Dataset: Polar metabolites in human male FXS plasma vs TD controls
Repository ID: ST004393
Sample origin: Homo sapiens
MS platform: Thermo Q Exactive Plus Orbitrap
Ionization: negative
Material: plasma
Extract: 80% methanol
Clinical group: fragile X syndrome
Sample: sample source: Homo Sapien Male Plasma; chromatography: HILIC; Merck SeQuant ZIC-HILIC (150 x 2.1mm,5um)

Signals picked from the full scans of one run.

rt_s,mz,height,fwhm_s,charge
542,214.073,1.5e5,12,-
542,132.019,1.4e5,4,-
542,191.056,1.3e5,12,-
542,340.022,1.3e5,12,-
542,133.059,1.2e5,9,-
542,426.023,1.2e5,15,-
542,199.061,1.2e5,10,-
542,196.062,9.7e4,24,-
542,199.073,9.4e4,12,-
542,103.998,9.0e4,24,-
542,141.066,7.7e4,26,-
542,126.018,7.7e4,10,-
542,170.046,7.6e4,10,-
543,135.944,8.4e5,12,-
543,88.039,4.5e5,120,-
543,137.939,3.1e5,13,-
543,305.099,1.8e5,6,-
543,253.032,1.6e5,7,-
543,251.003,8.5e4,7,-
543,117.054,7.7e4,37,-
544,339.200,4.0e5,17,-
544,248.080,1.0e5,12,-
545,297.153,4.2e5,19,-
545,157.013,1.5e5,12,-
545,388.892,1.1e5,14,1
545,203.067,1.1e5,10,-
545,185.056,7.2e4,6,-
545,336.899,2.3e5,14,1
545,474.843,1.4e5,9,1
545,246.968,1.0e5,8,-
545,390.981,9.7e4,14,-
546,407.902,2.5e5,16,-
546,396.865,1.4e5,12,1
546,195.050,1.2e5,52,-
546,183.067,1.2e5,12,-
546,90.026,1.1e5,134,-
546,140.071,1.1e5,117,-
546,353.060,9.0e4,9,-
546,181.071,8.5e4,14,-
546,168.990,7.3e4,9,-
547,324.946,8.0e4,9,-
547,466.869,7.5e4,33,1
548,133.051,3.7e5,9,-
548,290.100,9.6e4,42,-
548,78.958,9.2e4,14,-
548,156.056,8.4e4,12,-
548,138.030,8.2e4,4,-
548,164.082,8.0e4,7,-
548,340.203,7.8e4,21,-
548,148.062,7.1e4,12,-
548,414.876,6.8e4,12,-
549,113.023,7.2e5,62,-
549,74.023,4.6e5,108,-
549,106.980,1.7e5,42,-
549,175.018,1.6e5,13,-
549,143.070,9.5e4,9,-
549,176.057,9.2e4,7,-
549,79.956,7.4e4,7,-
549,122.975,7.4e4,19,-
549,171.077,7.1e4,35,-
549,166.050,7.1e4,17,-
549,204.088,6.8e4,7,-
549,171.040,6.8e4,6,-
551,209.030,4.2e5,20,-
551,165.039,2.0e5,24,-
551,78.973,8.8e4,49,-
551,284.974,8.8e4,16,-
552,111.008,5.8e5,23,-
552,116.034,3.4e5,14,-
552,148.032,1.8e5,20,-
552,442.963,1.3e5,16,-
554,99.007,4.0e5,16,-
554,133.051,3.7e5,6,-
554,71.012,2.8e5,57,-
554,94.991,1.3e5,6,-
554,140.034,8.9e4,49,-
554,147.055,8.2e4,7,-
555,75.007,6.2e5,32,-
555,130.022,1.1e5,22,-
555,95.009,9.1e4,22,-
555,136.039,8.2e4,29,-
555,520.940,8.1e4,20,1
556,135.030,1.2e5,10,-
558,151.983,2.9e5,14,-
558,94.950,8.5e4,6,-
558,396.957,7.1e4,13,1
558,122.975,6.8e4,6,-
559,260.999,3.8e5,13,-
559,247.031,1.8e5,12,-
559,74.006,8.2e4,9,-
561,84.942,6.7e4,26,-
561,261.029,3.2e5,10,1
561,259.013,6.8e4,13,-
562,77.968,5.4e5,33,-
562,95.012,9.1e4,9,-
562,94.972,8.0e4,16,-
562,313.931,8.0e4,43,-
562,258.921,6.8e4,63,-
564,156.943,4.8e5,97,-
564,166.017,8.1e4,35,-
565,174.961,2.7e5,97,-
565,74.992,1.8e5,35,-
565,172.964,1.3e5,10,-
565,167.001,1.0e5,12,-
565,134.959,8.9e4,20,-
567,108.019,8.5e5,9,-
567,81.044,8.3e5,13,-
567,175.062,8.1e5,13,-
567,124.050,8.0e5,10,-
567,150.066,7.9e5,10,-
567,82.040,7.7e5,7,-
567,93.008,7.3e5,7,-
567,110.035,6.9e5,9,-
567,149.046,6.1e5,7,-
567,160.051,5.2e5,7,-
567,125.034,4.8e5,13,-
567,99.019,4.4e5,13,-
567,135.030,3.9e5,9,-
567,184.062,3.9e5,6,-
567,138.066,3.5e5,12,-
567,97.039,3.1e5,12,-
567,114.018,2.9e5,12,-
567,150.030,2.8e5,12,-
567,135.055,2.7e5,13,-
567,96.008,2.6e5,14,-
567,152.045,2.6e5,13,-
567,120.019,2.5e5,12,-
567,139.050,2.5e5,10,-
567,154.061,2.5e5,43,-
567,111.055,2.3e5,10,-
567,191.057,2.3e5,12,-
567,160.062,2.3e5,13,-
567,166.061,2.3e5,13,-
567,161.082,2.3e5,10,-
567,135.067,2.1e5,7,-
567,96.055,2.1e5,9,-
567,165.077,1.9e5,7,-
567,98.035,1.9e5,7,-
567,135.019,1.8e5,6,-
567,176.046,1.8e5,10,-
567,203.093,1.7e5,7,-
567,176.057,1.7e5,30,-
567,169.051,1.7e5,14,-
567,118.003,1.6e5,6,-
567,158.071,1.6e5,10,-
567,205.072,1.6e5,10,-
567,243.100,1.6e5,3,-
567,225.007,1.5e5,10,-
567,204.088,1.5e5,14,-
567,177.040,1.5e5,42,-
567,170.046,1.3e5,10,-
567,172.051,1.3e5,7,-
567,176.082,1.3e5,12,-
567,185.046,1.2e5,9,-
567,217.072,1.2e5,13,-
567,126.018,1.2e5,9,-
567,364.889,1.2e5,41,-
567,180.077,1.2e5,10,-
567,162.030,1.1e5,12,-
567,215.093,1.1e5,9,-
567,188.093,1.1e5,7,-
567,192.077,1.1e5,6,-
567,199.073,1.1e5,16,-
567,201.089,1.1e5,6,-
567,126.030,1.1e5,6,-
567,182.046,1.0e5,16,-
567,252.100,9.9e4,10,-
567,149.035,9.8e4,9,-
567,144.019,9.7e4,6,-
567,115.029,9.4e4,9,-
567,172.070,9.1e4,7,-
567,126.055,7.9e4,107,-
567,178.072,7.9e4,12,-
567,194.038,7.8e4,17,-
567,229.072,6.7e4,13,-
568,155.946,8.0e5,97,-
568,286.912,4.9e5,97,-
568,78.966,4.5e5,94,-
568,103.002,4.1e5,13,-
568,167.020,1.2e5,75,-
568,134.972,1.1e5,40,-
568,279.072,8.8e4,9,1
568,181.071,8.0e4,20,-
568,233.924,5.8e5,91,1
568,234.921,4.3e5,84,-
568,311.902,2.6e5,87,-
569,131.035,5.3e5,6,-
569,115.002,4.8e5,13,-
569,293.891,4.0e5,86,-
569,294.888,2.8e5,86,-
569,288.909,2.0e5,91,-
569,154.086,6.9e4,23,-
571,194.939,3.0e5,97,-
571,172.965,1.2e5,7,-
571,154.998,7.9e4,12,-
571,162.959,7.4e4,12,-
571,157.061,7.2e4,19,-
572,94.983,1.9e5,6,-
572,100.984,1.0e5,35,-
574,312.899,1.8e5,87,-
